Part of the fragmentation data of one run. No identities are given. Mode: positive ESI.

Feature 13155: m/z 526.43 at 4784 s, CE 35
50-100% at m/z 327.07, 509.01.
0-5% at m/z 414.20, 508.33.

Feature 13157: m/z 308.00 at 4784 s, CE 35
50-100% at m/z 279.90, 307.94.
20-50% at m/z 243.91, 265.85.
5-20% at m/z 201.89, 245.02, 289.97.
0-5% at m/z 174.94, 207.89, 208.96, 280.98.

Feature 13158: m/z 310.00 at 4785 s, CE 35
50-100% at m/z 281.92, 309.92.
20-50% at m/z 245.93, 267.85.
5-20% at m/z 203.97, 243.93.
0-5% at m/z 176.82, 201.91, 208.00, 208.95, 246.95, 292.01.

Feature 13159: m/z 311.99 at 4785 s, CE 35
50-100% at m/z 283.92, 311.93.
20-50% at m/z 245.95, 269.94.
5-20% at m/z 203.90, 248.03, 294.06.
0-5% at m/z 113.77, 164.07, 205.90, 208.01, 210.03, 210.92, 247.07, 270.86, 276.14, 284.96, 295.00.

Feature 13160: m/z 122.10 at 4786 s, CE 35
50-100% at m/z 121.90.

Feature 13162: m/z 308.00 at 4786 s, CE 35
50-100% at m/z 279.84, 307.88.
20-50% at m/z 243.91, 265.76.
5-20% at m/z 201.92, 244.97, 290.22.
0-5% at m/z 207.97, 209.06, 280.85.

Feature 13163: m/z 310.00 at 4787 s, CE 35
50-100% at m/z 281.88, 309.89.
20-50% at m/z 245.90, 267.79.
5-20% at m/z 203.81, 243.94.
0-5% at m/z 176.80, 201.94, 207.84, 208.92, 245.21, 247.00, 282.92, 292.12.

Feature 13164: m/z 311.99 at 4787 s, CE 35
50-100% at m/z 283.88, 311.91.
20-50% at m/z 245.93, 269.82.
5-20% at m/z 203.72, 247.18, 247.90, 294.02.
0-5% at m/z 179.99, 193.04, 205.84, 208.09, 208.99, 220.97, 226.72, 249.02, 252.20, 270.98, 276.12, 281.97, 284.82, 294.89.

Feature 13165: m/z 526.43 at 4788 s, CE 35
50-100% at m/z 327.10, 509.08.
5-20% at m/z 508.25.
0-5% at m/z 176.95, 414.13.

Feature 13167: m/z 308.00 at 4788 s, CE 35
50-100% at m/z 279.90, 307.90.
20-50% at m/z 243.89, 265.83.
5-20% at m/z 201.79, 244.92, 290.07.
0-5% at m/z 207.94, 209.03, 280.88.

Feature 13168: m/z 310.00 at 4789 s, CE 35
50-100% at m/z 281.86, 309.87.
20-50% at m/z 245.83, 267.83.
5-20% at m/z 203.92, 244.04.
0-5% at m/z 201.81, 207.97, 208.97, 247.01, 292.16.

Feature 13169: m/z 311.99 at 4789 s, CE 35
50-100% at m/z 283.85, 311.89.
20-50% at m/z 245.94, 269.79.
5-20% at m/z 203.79, 247.88, 294.02, 294.98.
0-5% at m/z 113.93, 155.99, 182.39, 205.99, 208.05, 208.97, 210.23, 247.14, 248.97, 266.20, 267.07, 270.89, 275.92, 284.79.

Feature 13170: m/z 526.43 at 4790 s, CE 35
50-100% at m/z 327.07, 509.05.
5-20% at m/z 508.35.
0-5% at m/z 414.19.

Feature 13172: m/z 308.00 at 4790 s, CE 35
50-100% at m/z 279.86, 307.94.
20-50% at m/z 243.90, 265.80.
5-20% at m/z 201.83, 290.10.
0-5% at m/z 174.93, 208.06, 208.98, 245.04, 280.94.

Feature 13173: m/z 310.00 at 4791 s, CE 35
50-100% at m/z 281.87, 309.91.
20-50% at m/z 245.95, 267.84.
5-20% at m/z 203.95, 243.90.
0-5% at m/z 201.96, 208.18, 209.04, 209.97, 210.93, 245.18, 246.99, 292.05.

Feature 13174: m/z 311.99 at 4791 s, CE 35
50-100% at m/z 283.87, 311.86.
20-50% at m/z 245.89, 269.83.
5-20% at m/z 209.68, 247.99, 293.96.
0-5% at m/z 113.89, 176.96, 203.89, 205.97, 210.86, 246.99, 251.96, 266.02, 266.95, 270.63, 284.54, 295.11.

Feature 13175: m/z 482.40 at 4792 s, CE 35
50-100% at m/z 283.04, 464.97.

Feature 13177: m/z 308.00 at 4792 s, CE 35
50-100% at m/z 279.94, 307.90.
20-50% at m/z 243.94, 265.81.
5-20% at m/z 201.91, 290.07.
0-5% at m/z 174.90, 207.97, 208.90, 244.98, 281.10.

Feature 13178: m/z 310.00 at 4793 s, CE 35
50-100% at m/z 281.93, 309.89.
20-50% at m/z 245.87, 267.84.
5-20% at m/z 203.84, 243.96.
0-5% at m/z 201.89, 208.05, 208.96, 246.99, 292.18.

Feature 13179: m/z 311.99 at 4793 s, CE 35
50-100% at m/z 283.99, 311.92.
20-50% at m/z 245.91, 247.92, 269.83.
5-20% at m/z 203.77, 293.98.
0-5% at m/z 156.04, 209.91, 210.84, 246.99, 248.84, 251.98, 254.23, 270.94, 294.98.

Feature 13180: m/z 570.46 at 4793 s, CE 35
50-100% at m/z 371.11.
20-50% at m/z 553.12.
5-20% at m/z 541.54.
0-5% at m/z 176.98, 264.96, 552.43.

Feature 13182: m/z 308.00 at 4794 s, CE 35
50-100% at m/z 279.95, 307.94.
20-50% at m/z 243.97, 265.84.
5-20% at m/z 201.95, 244.88, 290.06.
0-5% at m/z 174.79, 207.85, 208.97.

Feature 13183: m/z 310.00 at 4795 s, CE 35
50-100% at m/z 281.87, 309.91.
20-50% at m/z 245.96, 267.84.
5-20% at m/z 203.92, 243.95.
0-5% at m/z 201.86, 207.99, 208.97, 245.03, 246.96, 292.11.

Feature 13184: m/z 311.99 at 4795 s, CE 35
50-100% at m/z 283.84, 311.91.
20-50% at m/z 245.97, 269.82.
5-20% at m/z 203.74, 247.96, 294.13.
0-5% at m/z 113.81, 151.24, 176.98, 205.72, 208.07, 209.96, 210.97, 249.17, 267.04, 270.77, 276.00, 282.09, 295.22.

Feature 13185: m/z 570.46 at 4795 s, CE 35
50-100% at m/z 371.06.
20-50% at m/z 553.22.
5-20% at m/z 541.49, 552.52.
0-5% at m/z 176.87.

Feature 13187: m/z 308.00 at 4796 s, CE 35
50-100% at m/z 279.90, 307.86.
20-50% at m/z 243.90, 265.83.
5-20% at m/z 202.04, 290.09.
0-5% at m/z 207.90, 209.01, 244.91, 280.98.

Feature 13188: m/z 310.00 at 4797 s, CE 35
50-100% at m/z 281.88, 309.90.
20-50% at m/z 245.97, 267.81.
5-20% at m/z 203.86, 243.90.
0-5% at m/z 176.87, 201.86, 207.92, 208.96, 244.95, 247.00, 292.12.

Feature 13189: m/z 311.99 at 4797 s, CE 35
50-100% at m/z 283.90, 312.02.
20-50% at m/z 245.90, 269.80.
5-20% at m/z 203.80, 247.94, 294.08, 295.11.
0-5% at m/z 155.96, 205.83, 210.00, 247.02, 248.91, 265.96, 266.88, 270.76, 285.00.

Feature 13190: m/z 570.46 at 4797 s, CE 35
50-100% at m/z 371.12.
20-50% at m/z 553.02.
5-20% at m/z 541.57.

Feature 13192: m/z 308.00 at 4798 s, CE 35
50-100% at m/z 279.88, 307.90.
20-50% at m/z 243.94, 265.91.
5-20% at m/z 201.90, 245.00, 290.00.
0-5% at m/z 208.06, 208.92, 281.04.

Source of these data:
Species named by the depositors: Solanum lycopersicum
Mass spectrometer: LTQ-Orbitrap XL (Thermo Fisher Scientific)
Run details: tissue: fruit; dev stage: stage 4 fruit; organism: Solanum lycopersicum; isolate: KTP001
Data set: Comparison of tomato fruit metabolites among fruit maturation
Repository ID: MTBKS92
